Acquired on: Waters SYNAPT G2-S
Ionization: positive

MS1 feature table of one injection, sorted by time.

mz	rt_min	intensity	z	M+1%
721.509	11.51	7.9e2	-	-
601.440	11.51	6.2e2	-	-
736.546	11.51	5.0e2	-	-
856.688	11.51	4.1e2	-	-
561.360	11.51	3.7e2	-	-
689.487	11.53	8.3e2	-	-
357.211	11.53	7.5e2	-	-
684.577	11.53	4.8e2	-	-
649.477	11.53	3.9e2	-	-
920.703	11.53	3.6e2	-	-
731.522	11.54	6.4e2	-	-
593.408	11.54	5.2e2	-	-
335.168	11.54	5.1e2	-	-
675.516	11.54	5.0e2	-	-
473.307	11.54	5.0e2	-	-
720.527	11.54	4.7e2	-	-
612.643	11.54	3.5e2	-	-
494.565	11.56	2.7e3	1	39
733.532	11.56	7.6e2	-	-
499.317	11.56	4.9e2	-	-
570.456	11.56	4.8e2	-	-
814.570	11.56	4.5e2	-	-
822.753	11.59	8.6e2	-	-
770.561	11.59	7.5e2	-	-
797.738	11.59	6.5e2	-	-
689.532	11.59	5.5e2	1	60
801.633	11.59	5.3e2	1	51
821.741	11.59	5.0e2	-	-
795.722	11.59	4.8e2	-	-
537.485	11.59	4.6e2	-	-
827.705	11.59	4.2e2	-	-
483.343	11.59	4.1e2	-	-
769.708	11.59	4.1e2	-	-
291.141	11.59	3.9e2	-	-
334.336	11.59	3.7e2	-	-
827.616	11.59	3.6e2	-	-
867.685	11.61	5.6e2	1	47
689.524	11.61	5.3e2	-	-
820.739	11.61	5.0e2	-	-
665.385	11.61	5.0e2	-	-
